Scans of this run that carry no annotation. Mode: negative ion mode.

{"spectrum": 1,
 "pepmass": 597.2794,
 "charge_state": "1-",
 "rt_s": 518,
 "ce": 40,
 "peak_mz": [535.2845,534.2459,424.4665,424.2455,381.2048,255.2335,253.2175,227.2012,171.0069,152.9946,96.9685,78.9577],
 "relInt": [162,53,46,65,252,49,56,287,52,999,66,651]}

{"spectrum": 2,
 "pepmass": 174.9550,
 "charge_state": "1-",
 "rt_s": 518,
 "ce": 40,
 "peak_mz": [174.9550,160.9756,146.9601,118.9650],
 "relInt": [137,52,999,340]}

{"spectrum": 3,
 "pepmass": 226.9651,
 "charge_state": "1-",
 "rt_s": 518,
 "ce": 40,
 "peak_mz": [221.2573,206.9876,178.9920,162.9969,159.9788,159.0070,158.9776,142.9907,130.9824,114.9877,102.9874,86.9924,75.9323,70.9975],
 "relInt": [190,49,101,130,61,68,999,127,785,196,139,113,42,84]}

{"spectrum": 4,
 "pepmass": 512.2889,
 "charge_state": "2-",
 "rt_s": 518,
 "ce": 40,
 "peak_mz": [757.3411,603.3481,512.2879,268.2372,267.2327,253.2166,218.7978,218.7753,218.1870,218.1512,218.1115,152.9949,96.9681,78.9577],
 "relInt": [78,72,485,83,999,47,144,131,48,165,118,471,43,323]}

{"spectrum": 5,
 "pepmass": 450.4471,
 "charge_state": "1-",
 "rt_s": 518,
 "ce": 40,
 "peak_mz": [254.2202,253.2173,196.0372,78.9578],
 "relInt": [58,999,59,95]}

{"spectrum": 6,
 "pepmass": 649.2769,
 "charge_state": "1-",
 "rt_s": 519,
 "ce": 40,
 "peak_mz": [649.2807,421.2374,362.4269,267.2318,253.2160,218.0831,171.0051,154.1661,152.9947,133.1652,130.0165,96.9685,87.9006,78.9578],
 "relInt": [270,155,51,70,73,496,327,46,730,44,40,56,42,999]}

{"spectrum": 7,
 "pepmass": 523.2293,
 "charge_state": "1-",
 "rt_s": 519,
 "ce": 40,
 "peak_mz": [455.2402,451.2650,269.0626,268.0597,254.2205,253.2169,227.2013,224.8123,218.0840,218.0469,196.0373,153.9980,152.9947,78.9578],
 "relInt": [208,44,49,62,353,220,333,41,104,53,43,127,999,486]}

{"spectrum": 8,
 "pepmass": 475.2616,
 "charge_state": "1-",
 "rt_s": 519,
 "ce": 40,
 "peak_mz": [475.2625,399.4113,312.1992,270.7427,269.0948,239.2022,205.1602,78.9578],
 "relInt": [788,53,51,49,341,83,203,999]}

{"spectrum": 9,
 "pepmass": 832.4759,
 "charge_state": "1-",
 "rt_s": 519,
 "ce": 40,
 "peak_mz": [450.2621,381.2053,253.2168,227.2010,218.1328,218.1063,196.0365,171.0053,152.9948,112.9844,96.9685,78.9578],
 "relInt": [342,483,378,58,87,226,43,47,999,42,67,538]}

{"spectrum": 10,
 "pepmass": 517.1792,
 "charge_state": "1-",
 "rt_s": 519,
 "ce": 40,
 "peak_mz": [450.2626,253.2171,196.0375,152.9948,78.9577],
 "relInt": [716,999,96,202,194]}

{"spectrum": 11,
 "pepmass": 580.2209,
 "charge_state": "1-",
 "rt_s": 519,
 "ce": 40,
 "peak_mz": [450.2626,407.2199,382.2078,381.2043,253.2169,218.1871,171.0053,153.9983,152.9948,129.0182,96.9683,78.9578],
 "relInt": [77,226,101,60,163,54,47,48,999,118,56,530]}

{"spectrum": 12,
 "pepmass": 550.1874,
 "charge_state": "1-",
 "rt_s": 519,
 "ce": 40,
 "peak_mz": [550.1845,514.1671,253.2167,227.2018,196.8941,180.8992,179.8910,178.8834,152.9947,141.9595,115.9196,114.9482,99.9247,78.9578],
 "relInt": [630,122,399,83,321,92,205,184,845,124,163,79,129,999]}

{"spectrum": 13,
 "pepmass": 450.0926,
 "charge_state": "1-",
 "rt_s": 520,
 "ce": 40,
 "peak_mz": [254.2205,253.2171,196.0371,140.0105,78.9578],
 "relInt": [999,859,122,76,260]}

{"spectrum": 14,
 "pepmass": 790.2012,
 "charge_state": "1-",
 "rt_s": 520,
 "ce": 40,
 "peak_mz": [518.2537,450.2632,411.3289,407.7762,342.1688,298.7295,253.2176,218.1882,218.1610,196.0378,112.9844,78.9580],
 "relInt": [332,337,73,71,71,70,999,392,382,234,609,219]}

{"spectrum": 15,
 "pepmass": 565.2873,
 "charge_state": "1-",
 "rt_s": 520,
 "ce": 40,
 "peak_mz": [521.2717,503.2919,450.2681,407.2201,381.2050,255.2235,254.2210,253.2451,253.2169,228.2052,227.2014,152.9948,96.9683,78.9578],
 "relInt": [73,99,42,164,41,41,123,47,502,51,92,999,46,599]}

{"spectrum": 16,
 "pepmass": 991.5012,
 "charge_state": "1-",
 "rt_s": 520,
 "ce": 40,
 "peak_mz": [923.5116,518.2490,451.2686,450.2621,254.2211,253.2168,196.0372,140.0102,78.9577],
 "relInt": [79,68,44,605,43,999,105,57,161]}

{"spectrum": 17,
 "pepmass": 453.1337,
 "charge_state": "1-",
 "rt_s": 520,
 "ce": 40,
 "peak_mz": [256.2260,255.2232,254.2204,253.2169,248.9599,228.2044,227.2010,218.1708,196.0378,152.9948,140.0111,112.9843,80.9620,78.9578],
 "relInt": [588,647,999,393,130,383,185,134,84,71,80,450,77,350]}

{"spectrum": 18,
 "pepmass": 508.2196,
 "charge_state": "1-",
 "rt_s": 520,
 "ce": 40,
 "peak_mz": [508.2226,450.2620,407.2197,254.2206,253.2169,227.2010,218.1608,196.0371,152.9947,140.0107,78.9577],
 "relInt": [224,428,227,74,999,61,142,115,639,57,555]}

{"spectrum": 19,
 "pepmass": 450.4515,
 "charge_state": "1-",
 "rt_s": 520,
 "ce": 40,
 "peak_mz": [254.2202,253.2174,196.0373,140.0106,78.9578],
 "relInt": [61,999,91,48,140]}

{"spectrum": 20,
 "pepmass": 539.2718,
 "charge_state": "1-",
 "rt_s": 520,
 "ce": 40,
 "peak_mz": [477.2731,249.0632,228.2038,227.2009,220.9813,218.8158,196.0383,193.0383,152.9945,130.9435,78.9578,53.0303],
 "relInt": [445,57,102,999,61,465,52,62,464,60,491,43]}

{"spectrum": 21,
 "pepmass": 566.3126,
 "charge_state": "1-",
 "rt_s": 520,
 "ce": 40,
 "peak_mz": [566.3092,534.2535,450.2632,408.2282,254.2218,253.2172,227.2009,217.8808,217.8400,196.0365,153.9980,152.9947,96.9685,78.9578],
 "relInt": [430,64,183,116,105,799,179,152,168,69,69,999,92,633]}

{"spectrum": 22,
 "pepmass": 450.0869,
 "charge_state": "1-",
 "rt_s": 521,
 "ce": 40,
 "peak_mz": [253.2172,196.0372,140.0107,78.9578],
 "relInt": [999,83,44,133]}

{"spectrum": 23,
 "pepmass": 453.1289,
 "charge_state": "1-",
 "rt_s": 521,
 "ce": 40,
 "peak_mz": [256.2260,255.2234,254.2205,253.2170,248.9598,228.2044,227.2013,218.2751,198.0417,196.0375,140.0104,112.9843,80.9620,78.9578],
 "relInt": [652,723,999,389,80,180,91,75,72,89,60,207,85,289]}

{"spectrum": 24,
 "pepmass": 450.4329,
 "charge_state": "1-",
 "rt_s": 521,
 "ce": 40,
 "peak_mz": [255.2232,254.2206,253.2171,196.0372,140.0106,78.9578],
 "relInt": [47,999,363,84,54,176]}

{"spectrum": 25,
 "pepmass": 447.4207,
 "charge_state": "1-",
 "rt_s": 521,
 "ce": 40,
 "peak_mz": [253.2159,242.9433,217.8989,193.0202,174.9554,146.9603,78.9578,61.8983],
 "relInt": [88,362,999,76,856,452,103,96]}

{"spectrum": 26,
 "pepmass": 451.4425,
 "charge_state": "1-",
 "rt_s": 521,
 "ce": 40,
 "peak_mz": [254.2206,253.2171,196.0372,140.0107,78.9578],
 "relInt": [999,374,83,52,170]}

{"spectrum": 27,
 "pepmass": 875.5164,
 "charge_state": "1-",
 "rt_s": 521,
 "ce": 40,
 "peak_mz": [450.2622,424.2465,254.2208,253.2169,227.2010,217.8032,217.7761,196.0371,152.9951,140.0104,78.9578],
 "relInt": [858,732,55,999,967,120,190,127,56,67,291]}

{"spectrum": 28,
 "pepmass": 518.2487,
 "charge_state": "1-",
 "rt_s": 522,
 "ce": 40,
 "peak_mz": [450.2625,253.2171,196.0373,140.0107,78.9578],
 "relInt": [663,999,97,52,133]}

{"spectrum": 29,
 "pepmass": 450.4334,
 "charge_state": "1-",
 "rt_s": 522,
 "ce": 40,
 "peak_mz": [253.2175,196.0374,140.0108,78.9578],
 "relInt": [999,89,45,126]}

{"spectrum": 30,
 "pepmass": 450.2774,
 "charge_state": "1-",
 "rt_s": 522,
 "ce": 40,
 "peak_mz": [253.2174,196.0373,140.0106,78.9578],
 "relInt": [999,88,46,135]}

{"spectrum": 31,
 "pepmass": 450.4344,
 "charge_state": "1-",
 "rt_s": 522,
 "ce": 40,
 "peak_mz": [255.2231,254.2207,253.2172,196.0373,140.0107,78.9578],
 "relInt": [50,999,362,86,55,184]}

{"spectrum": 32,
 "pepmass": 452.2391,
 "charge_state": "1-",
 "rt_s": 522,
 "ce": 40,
 "peak_mz": [255.2236,254.2206,253.2173,227.2013,198.0418,197.0414,196.0373,140.0107,80.9621,78.9578],
 "relInt": [999,602,639,51,60,47,82,73,48,245]}

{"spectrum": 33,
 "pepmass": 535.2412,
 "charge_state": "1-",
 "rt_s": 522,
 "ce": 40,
 "peak_mz": [450.2631,424.2486,381.2044,307.0695,253.2170,227.2011,224.8118,218.0258,217.9848,196.0383,152.9947,96.9684,78.9578,61.9872],
 "relInt": [255,62,123,122,510,772,51,122,104,94,999,72,640,281]}

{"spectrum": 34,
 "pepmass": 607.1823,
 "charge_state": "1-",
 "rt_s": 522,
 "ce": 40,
 "peak_mz": [491.2088,444.4064,426.8888,407.7958,351.9873,307.9996,264.0160,253.2168,233.9617,227.2015,208.9299,168.8977,152.9946,78.9577],
 "relInt": [104,88,104,98,512,703,90,188,241,137,110,91,426,999]}

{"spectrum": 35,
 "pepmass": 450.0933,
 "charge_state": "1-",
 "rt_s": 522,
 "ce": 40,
 "peak_mz": [253.2172,196.0373,140.0107,78.9578],
 "relInt": [999,93,46,147]}

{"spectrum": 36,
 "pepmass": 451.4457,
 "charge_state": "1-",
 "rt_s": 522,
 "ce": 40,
 "peak_mz": [254.2205,253.2170,196.0371,140.0106,78.9578],
 "relInt": [999,368,83,56,181]}

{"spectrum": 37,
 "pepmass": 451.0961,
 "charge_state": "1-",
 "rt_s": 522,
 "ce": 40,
 "peak_mz": [254.2206,253.2171,196.0373,140.0106,78.9578],
 "relInt": [999,829,128,124,474]}

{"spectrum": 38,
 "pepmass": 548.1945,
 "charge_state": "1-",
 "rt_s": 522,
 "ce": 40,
 "peak_mz": [548.1923,530.1848,512.1711,253.2163,217.9698,217.9330,194.8996,177.8971,176.8882,152.9946,139.9644,113.9248,97.9302,78.9578],
 "relInt": [674,110,130,286,145,265,287,229,173,720,158,135,162,999]}

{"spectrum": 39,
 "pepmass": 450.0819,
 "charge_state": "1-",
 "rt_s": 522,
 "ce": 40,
 "peak_mz": [253.2178,196.0372,140.0106,78.9578],
 "relInt": [999,88,49,150]}

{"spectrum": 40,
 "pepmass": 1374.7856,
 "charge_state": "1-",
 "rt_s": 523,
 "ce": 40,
 "peak_mz": [924.5137,923.5161,450.2622,253.2171,196.0374],
 "relInt": [49,397,509,999,96]}

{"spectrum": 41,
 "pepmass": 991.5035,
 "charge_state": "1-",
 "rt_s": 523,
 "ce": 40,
 "peak_mz": [923.5079,518.2498,450.2625,253.2171,196.0373,140.0106,78.9578],
 "relInt": [83,76,670,999,100,49,131]}

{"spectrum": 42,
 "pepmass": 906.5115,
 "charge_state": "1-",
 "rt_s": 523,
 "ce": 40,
 "peak_mz": [455.2411,453.2760,452.2652,254.2207,253.2175,227.2014,224.8241,152.9946,78.9579],
 "relInt": [999,43,51,55,70,927,50,222,133]}

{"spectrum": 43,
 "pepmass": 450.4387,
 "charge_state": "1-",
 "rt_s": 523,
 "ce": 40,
 "peak_mz": [254.2204,253.2174,196.0374,140.0107,78.9578],
 "relInt": [42,999,93,48,145]}

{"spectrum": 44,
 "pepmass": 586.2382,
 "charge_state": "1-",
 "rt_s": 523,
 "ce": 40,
 "peak_mz": [518.2486,450.2623,424.2462,254.2207,253.2170,227.2012,217.7937,217.7583,196.0368,152.9944,140.0102,112.9841,78.9578],
 "relInt": [171,636,56,57,999,82,88,122,125,130,56,51,228]}

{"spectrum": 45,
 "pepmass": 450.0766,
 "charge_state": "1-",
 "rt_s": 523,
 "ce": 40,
 "peak_mz": [253.2174,196.0373,140.0108,78.9579],
 "relInt": [999,97,52,158]}

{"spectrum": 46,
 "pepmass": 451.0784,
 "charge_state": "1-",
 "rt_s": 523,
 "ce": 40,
 "peak_mz": [254.2206,253.2177,196.0374,140.0107,78.9579],
 "relInt": [354,999,102,74,255]}

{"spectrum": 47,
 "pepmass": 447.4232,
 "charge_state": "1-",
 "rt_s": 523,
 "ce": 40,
 "peak_mz": [253.2167,242.9423,174.9556,146.9605,96.9683,78.9578,77.8854,64.8819],
 "relInt": [633,360,999,462,232,277,150,134]}

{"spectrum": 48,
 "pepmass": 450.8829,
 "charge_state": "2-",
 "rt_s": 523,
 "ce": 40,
 "peak_mz": [254.2205,253.2175,196.0373,140.0106,78.9578],
 "relInt": [129,999,95,45,104]}

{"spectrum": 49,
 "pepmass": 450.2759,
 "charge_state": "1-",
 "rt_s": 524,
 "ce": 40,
 "peak_mz": [253.2173,196.0372,140.0105,78.9578],
 "relInt": [999,90,44,148]}

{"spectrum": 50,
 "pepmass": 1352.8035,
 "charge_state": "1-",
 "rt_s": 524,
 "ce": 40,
 "peak_mz": [451.2639,450.2623,253.2171,196.0372],
 "relInt": [42,999,953,81]}

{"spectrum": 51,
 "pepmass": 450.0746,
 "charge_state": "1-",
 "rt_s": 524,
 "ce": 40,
 "peak_mz": [253.2173,196.0371,78.9578],
 "relInt": [999,86,115]}

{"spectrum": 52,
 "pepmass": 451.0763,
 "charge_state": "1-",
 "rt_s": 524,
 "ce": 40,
 "peak_mz": [254.2204,253.2176,196.0372,140.0106,78.9578],
 "relInt": [330,999,107,53,185]}

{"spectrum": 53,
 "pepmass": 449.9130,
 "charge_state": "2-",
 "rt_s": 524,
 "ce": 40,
 "peak_mz": [253.2172,196.0371,140.0106,78.9578],
 "relInt": [999,97,47,103]}

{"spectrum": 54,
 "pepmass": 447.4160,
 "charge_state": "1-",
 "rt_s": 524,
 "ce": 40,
 "peak_mz": [376.1815,253.2169,242.9424,199.1233,174.9554,146.9604,111.8550,96.9682,78.9576],
 "relInt": [215,761,428,144,999,366,135,435,549]}

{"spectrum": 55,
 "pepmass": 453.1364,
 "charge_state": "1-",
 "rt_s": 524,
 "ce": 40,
 "peak_mz": [256.2258,255.2233,254.2204,253.2170,228.2037,198.0414,197.0403,196.0373,140.0107,112.9843,80.9621,78.9577],
 "relInt": [635,643,999,376,41,89,45,61,52,57,86,275]}

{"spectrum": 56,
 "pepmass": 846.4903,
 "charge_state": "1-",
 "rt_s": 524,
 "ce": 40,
 "peak_mz": [451.2637,450.2619,395.2194,254.2200,253.2169,227.2010,196.0370,140.0106,78.9577],
 "relInt": [40,868,271,42,999,533,86,51,162]}

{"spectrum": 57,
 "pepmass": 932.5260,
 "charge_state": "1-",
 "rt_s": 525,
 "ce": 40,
 "peak_mz": [481.2565,253.2169,152.9949,78.9576],
 "relInt": [837,999,92,63]}

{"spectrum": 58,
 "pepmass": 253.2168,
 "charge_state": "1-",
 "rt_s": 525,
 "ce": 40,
 "peak_mz": [253.2171,221.1681],
 "relInt": [999,14]}

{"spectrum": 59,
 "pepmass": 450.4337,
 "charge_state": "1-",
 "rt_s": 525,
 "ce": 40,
 "peak_mz": [254.2202,253.2172,196.0371,140.0106,78.9578],
 "relInt": [60,999,91,42,152]}

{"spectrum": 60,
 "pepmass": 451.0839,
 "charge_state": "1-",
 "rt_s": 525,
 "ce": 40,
 "peak_mz": [254.2204,253.2173,196.0372,140.0106,78.9578],
 "relInt": [477,999,111,57,200]}

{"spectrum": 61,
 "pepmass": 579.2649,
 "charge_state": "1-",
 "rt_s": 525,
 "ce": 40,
 "peak_mz": [579.2723,381.2043,253.2177,227.2016,217.8076,152.9947,96.9685,78.9577],
 "relInt": [73,413,63,51,122,999,51,571]}

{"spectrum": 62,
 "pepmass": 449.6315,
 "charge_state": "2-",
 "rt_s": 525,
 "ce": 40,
 "peak_mz": [253.2170,196.0370,140.0106,78.9577],
 "relInt": [999,81,47,114]}

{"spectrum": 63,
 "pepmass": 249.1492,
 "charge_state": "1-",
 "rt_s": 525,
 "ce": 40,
 "peak_mz": [249.1498,228.9874,221.2575,205.1590,112.9843,79.9560],
 "relInt": [999,41,26,386,447,114]}

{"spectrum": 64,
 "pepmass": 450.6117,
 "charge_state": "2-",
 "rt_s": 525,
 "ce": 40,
 "peak_mz": [254.2201,253.2172,196.0372,140.0107,78.9577],
 "relInt": [62,999,89,40,94]}

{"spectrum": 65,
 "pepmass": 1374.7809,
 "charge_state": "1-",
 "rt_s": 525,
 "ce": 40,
 "peak_mz": [923.5147,450.2618,253.2168,196.0373],
 "relInt": [387,497,999,98]}

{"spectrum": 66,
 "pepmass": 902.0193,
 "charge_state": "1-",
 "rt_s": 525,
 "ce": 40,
 "peak_mz": [451.2652,450.2622,254.2204,253.2170,196.0371,140.0105,78.9577],
 "relInt": [87,941,74,999,88,49,156]}

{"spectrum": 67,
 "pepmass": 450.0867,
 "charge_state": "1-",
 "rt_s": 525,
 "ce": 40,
 "peak_mz": [253.2170,196.0372,140.0105,78.9577],
 "relInt": [999,83,50,162]}

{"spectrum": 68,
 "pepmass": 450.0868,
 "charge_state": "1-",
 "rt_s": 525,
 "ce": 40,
 "peak_mz": [254.2204,253.2172,196.0372,140.0107,78.9578],
 "relInt": [684,999,122,52,160]}

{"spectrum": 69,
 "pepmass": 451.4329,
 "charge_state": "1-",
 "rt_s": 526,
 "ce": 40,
 "peak_mz": [255.2230,254.2204,253.2170,196.0372,140.0105,78.9578],
 "relInt": [46,999,362,87,55,179]}

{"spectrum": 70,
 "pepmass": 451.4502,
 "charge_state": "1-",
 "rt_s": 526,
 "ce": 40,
 "peak_mz": [255.2230,254.2208,253.2171,196.0372,140.0105,78.9578],
 "relInt": [41,999,361,86,57,179]}

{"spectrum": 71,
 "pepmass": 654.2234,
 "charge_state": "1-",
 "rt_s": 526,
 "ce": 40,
 "peak_mz": [589.0568,518.2466,450.3287,450.2622,450.1933,264.0245,253.2167,196.0370,152.9951,140.0102,112.9843,78.9576],
 "relInt": [40,209,51,659,50,52,999,161,76,51,149,212]}

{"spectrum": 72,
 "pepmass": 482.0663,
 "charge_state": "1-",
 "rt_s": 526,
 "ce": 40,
 "peak_mz": [254.2204,253.2173,152.9947,78.9577],
 "relInt": [459,999,154,80]}

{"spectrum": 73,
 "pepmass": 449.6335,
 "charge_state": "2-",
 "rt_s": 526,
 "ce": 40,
 "peak_mz": [253.2170,196.0374,78.9577],
 "relInt": [999,84,51]}

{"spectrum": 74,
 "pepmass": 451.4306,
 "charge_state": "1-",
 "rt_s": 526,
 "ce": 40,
 "peak_mz": [254.2205,253.2170,196.0372,140.0107,78.9578],
 "relInt": [999,354,89,49,205]}

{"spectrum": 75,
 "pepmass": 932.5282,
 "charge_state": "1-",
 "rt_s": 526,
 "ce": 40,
 "peak_mz": [481.2566,253.2170,152.9948,78.9577],
 "relInt": [829,999,114,64]}

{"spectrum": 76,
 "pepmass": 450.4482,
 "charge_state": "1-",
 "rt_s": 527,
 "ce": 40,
 "peak_mz": [253.2172,196.0372,140.0105,78.9578],
 "relInt": [999,91,48,158]}

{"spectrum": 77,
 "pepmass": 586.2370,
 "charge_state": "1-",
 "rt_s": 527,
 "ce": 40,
 "peak_mz": [518.2473,450.2624,253.2170,227.2012,217.7613,196.0371,152.9949,112.9843,78.9578],
 "relInt": [150,626,999,42,78,135,61,44,186]}

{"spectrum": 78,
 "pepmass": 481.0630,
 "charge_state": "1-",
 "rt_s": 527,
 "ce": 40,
 "peak_mz": [253.2171,152.9947,78.9578],
 "relInt": [999,118,62]}

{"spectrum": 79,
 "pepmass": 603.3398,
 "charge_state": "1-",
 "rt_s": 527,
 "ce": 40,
 "peak_mz": [603.3434,268.2353,267.2326,255.1734,253.2166,152.9945,148.0887,130.9430,115.9196,102.8730,96.9689,78.9578],
 "relInt": [531,59,799,41,100,999,48,121,175,42,43,509]}

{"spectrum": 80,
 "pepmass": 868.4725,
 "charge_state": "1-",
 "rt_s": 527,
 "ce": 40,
 "peak_mz": [868.4717,450.2622,395.2196,253.2170,227.2011,196.0372,140.0108,78.9577],
 "relInt": [100,720,291,999,753,103,51,236]}

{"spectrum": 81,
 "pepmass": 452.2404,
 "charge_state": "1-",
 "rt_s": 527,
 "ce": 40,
 "peak_mz": [255.2233,254.2204,253.2171,227.2011,198.0419,197.0406,196.0373,152.9947,140.0106,80.9619,78.9578],
 "relInt": [999,579,645,539,48,45,81,164,66,42,337]}

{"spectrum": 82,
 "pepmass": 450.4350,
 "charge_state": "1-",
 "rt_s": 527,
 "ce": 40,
 "peak_mz": [254.2203,253.2172,196.0373,140.0105,78.9578],
 "relInt": [73,999,99,45,140]}

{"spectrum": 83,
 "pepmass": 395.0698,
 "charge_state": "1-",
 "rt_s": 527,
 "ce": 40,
 "peak_mz": [227.2015],
 "relInt": [999]}

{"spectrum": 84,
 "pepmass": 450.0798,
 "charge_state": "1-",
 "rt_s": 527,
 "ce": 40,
 "peak_mz": [253.2172,196.0372,140.0107,78.9578],
 "relInt": [999,89,55,155]}

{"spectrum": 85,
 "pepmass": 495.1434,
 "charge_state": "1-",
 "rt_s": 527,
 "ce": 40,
 "peak_mz": [495.1457,267.2325,227.2012,196.8940,194.9147,193.9069,180.8990,179.8911,178.8833,152.9948,116.9272,115.9194,99.9245,78.9578],
 "relInt": [999,109,93,466,109,306,121,180,263,109,122,103,126,531]}

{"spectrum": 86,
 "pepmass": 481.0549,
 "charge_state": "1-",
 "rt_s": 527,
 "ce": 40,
 "peak_mz": [253.2171,152.9947,78.9578],
 "relInt": [999,112,52]}

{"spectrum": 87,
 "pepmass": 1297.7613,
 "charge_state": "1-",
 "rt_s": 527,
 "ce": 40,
 "peak_mz": [1155.7853,1007.9905,450.2618,395.2205,348.6668,309.2436,253.2170,227.2005,218.9436,196.0371,140.0110,89.9148],
 "relInt": [57,46,999,153,49,44,896,238,345,63,45,47]}

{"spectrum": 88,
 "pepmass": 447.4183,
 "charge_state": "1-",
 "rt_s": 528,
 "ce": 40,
 "peak_mz": [242.9439,227.2005,174.9551,155.8839,146.9599,140.0105,96.9680,78.9577,66.0573],
 "relInt": [311,126,999,92,504,199,453,482,83]}

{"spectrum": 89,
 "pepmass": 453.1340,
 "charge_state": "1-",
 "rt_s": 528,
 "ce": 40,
 "peak_mz": [395.2206,256.2260,255.2233,254.2204,253.2171,248.9594,228.2045,227.2010,198.0424,196.0371,152.9946,112.9843,80.9622,78.9578],
 "relInt": [102,517,540,754,296,133,846,999,82,73,320,374,66,461]}

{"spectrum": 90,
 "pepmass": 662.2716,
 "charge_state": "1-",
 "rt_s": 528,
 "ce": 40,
 "peak_mz": [662.2698,564.2940,531.5941,450.2606,407.2213,253.2169,219.0915,219.0711,219.0513,219.0301,209.9673,152.9946,96.9683,78.9578],
 "relInt": [255,93,47,75,203,305,77,124,117,53,46,523,551,999]}

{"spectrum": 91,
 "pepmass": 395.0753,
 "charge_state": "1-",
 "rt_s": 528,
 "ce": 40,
 "peak_mz": [227.2014],
 "relInt": [999]}

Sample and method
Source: Edwardsiella tarda
Acquired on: Agilent 6470A
Preparation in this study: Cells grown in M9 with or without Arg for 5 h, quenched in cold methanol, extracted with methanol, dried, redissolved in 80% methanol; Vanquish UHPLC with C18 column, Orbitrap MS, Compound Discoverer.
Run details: treatment: control (no arginine); time: 5 h; material: Bacterial cells; strain: ATCC 15947; medium: M9 minimal medium
Dataset: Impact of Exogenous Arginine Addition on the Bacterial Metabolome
